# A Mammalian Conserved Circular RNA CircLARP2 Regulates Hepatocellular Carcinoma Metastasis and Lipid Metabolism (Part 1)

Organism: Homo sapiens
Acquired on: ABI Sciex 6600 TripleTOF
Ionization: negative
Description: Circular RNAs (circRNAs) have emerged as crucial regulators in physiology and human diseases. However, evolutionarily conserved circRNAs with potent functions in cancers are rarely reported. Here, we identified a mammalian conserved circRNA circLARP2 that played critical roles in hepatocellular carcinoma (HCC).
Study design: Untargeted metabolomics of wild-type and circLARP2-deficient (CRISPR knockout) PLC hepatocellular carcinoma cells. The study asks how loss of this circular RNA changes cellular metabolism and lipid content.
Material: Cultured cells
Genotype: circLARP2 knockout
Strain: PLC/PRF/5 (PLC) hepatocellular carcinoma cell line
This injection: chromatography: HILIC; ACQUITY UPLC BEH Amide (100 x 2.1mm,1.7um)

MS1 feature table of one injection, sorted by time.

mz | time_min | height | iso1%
213.0560 | 0.52 | 9.6e4 | -
305.0831 | 0.55 | 1.2e5 | -
221.8426 | 0.77 | 1.0e6 | -
215.8686 | 0.77 | 6.7e5 | -
401.0790 | 0.77 | 6.5e5 | 20
217.8656 | 0.77 | 4.5e5 | -
231.9320 | 0.77 | 4.0e5 | -
357.0895 | 0.77 | 1.3e5 | -
329.0310 | 0.78 | 4.1e5 | 25
212.8395 | 0.82 | 1.1e6 | -
302.0669 | 0.82 | 9.3e5 | -
236.0792 | 0.82 | 2.2e5 | -
334.9395 | 0.82 | 1.3e5 | -
380.0835 | 0.83 | 1.1e6 | -
240.0228 | 0.83 | 8.9e5 | -
230.9003 | 0.83 | 8.5e5 | -
263.0391 | 0.83 | 3.7e5 | -
333.0926 | 0.83 | 2.0e5 | -
226.0725 | 0.83 | 1.9e5 | -
510.8831 | 0.85 | 1.1e6 | -
240.9292 | 0.85 | 9.4e5 | -
225.0622 | 0.85 | 8.9e5 | -
254.9063 | 0.85 | 8.8e5 | -
282.0603 | 0.85 | 7.1e5 | -
306.0139 | 0.85 | 5.9e5 | -
376.9045 | 0.85 | 5.4e5 | -
374.0014 | 0.85 | 5.2e5 | -
324.8914 | 0.85 | 4.2e5 | -
242.0804 | 0.85 | 3.5e5 | -
256.9037 | 0.85 | 3.4e5 | -
351.1785 | 0.85 | 2.5e5 | -
520.9120 | 0.86 | 1.2e6 | -
322.8942 | 0.86 | 1.1e6 | -
604.8736 | 0.86 | 9.4e5 | -
232.0596 | 0.86 | 8.6e5 | -
390.8818 | 0.86 | 8.6e5 | -
312.0960 | 0.86 | 8.3e5 | -
216.0314 | 0.86 | 8.0e5 | -
458.8698 | 0.86 | 7.6e5 | -
270.0368 | 0.86 | 7.2e5 | -
339.0585 | 0.86 | 7.2e5 | -
384.0303 | 0.86 | 7.1e5 | -
588.8997 | 0.86 | 6.6e5 | -
402.0383 | 0.86 | 6.3e5 | -
672.8615 | 0.86 | 6.2e5 | -
334.0510 | 0.86 | 5.7e5 | -
342.0890 | 0.86 | 5.7e5 | -
594.8445 | 0.86 | 5.5e5 | -
245.0936 | 0.86 | 5.5e5 | -
264.0290 | 0.86 | 5.5e5 | -
254.0265 | 0.86 | 4.9e5 | -
662.8327 | 0.86 | 4.9e5 | -
227.0775 | 0.86 | 4.8e5 | -
322.0144 | 0.86 | 4.7e5 | -
407.0464 | 0.86 | 4.7e5 | -
452.0183 | 0.86 | 4.1e5 | -
470.0265 | 0.86 | 3.9e5 | -
400.0042 | 0.86 | 3.6e5 | -
542.8316 | 0.86 | 3.4e5 | -
220.0830 | 0.86 | 3.3e5 | -
656.8873 | 0.86 | 3.3e5 | -
553.9878 | 0.86 | 3.2e5 | -
436.0227 | 0.86 | 3.2e5 | -
467.9921 | 0.86 | 3.2e5 | -
390.0020 | 0.86 | 3.2e5 | -
368.0353 | 0.86 | 3.0e5 | -
678.8065 | 0.86 | 2.9e5 | -
520.0055 | 0.86 | 2.7e5 | -
475.0342 | 0.86 | 2.5e5 | -
746.7939 | 0.86 | 2.4e5 | -
621.9755 | 0.86 | 2.4e5 | -
266.9334 | 0.86 | 2.2e5 | -
406.8561 | 0.86 | 2.1e5 | -
300.0476 | 0.86 | 2.0e5 | -
218.0226 | 0.86 | 1.9e5 | -
355.0327 | 0.86 | 1.9e5 | -
419.9950 | 0.86 | 1.8e5 | -
423.0202 | 0.86 | 1.8e5 | -
538.0134 | 0.86 | 1.7e5 | -
626.7954 | 0.86 | 1.6e5 | -
491.0082 | 0.86 | 1.6e5 | -
536.8862 | 0.88 | 1.1e6 | -
204.0668 | 0.88 | 8.7e5 | -
416.8846 | 0.88 | 8.1e5 | -
202.1086 | 0.88 | 8.0e5 | -
248.9735 | 0.88 | 7.3e5 | -
552.8601 | 0.88 | 7.1e5 | -
257.0526 | 0.88 | 6.7e5 | -
688.8360 | 0.88 | 5.8e5 | -
310.1155 | 0.88 | 5.7e5 | -
287.0450 | 0.88 | 4.6e5 | -
610.8187 | 0.88 | 3.7e5 | -
332.0167 | 0.88 | 3.7e5 | -
365.1191 | 0.88 | 3.3e5 | -
292.9878 | 0.88 | 3.1e5 | -
756.8236 | 0.88 | 3.0e5 | -
303.0584 | 0.88 | 2.9e5 | -
405.9762 | 0.88 | 2.9e5 | -
824.8111 | 0.88 | 2.7e5 | -
473.9644 | 0.88 | 2.7e5 | -
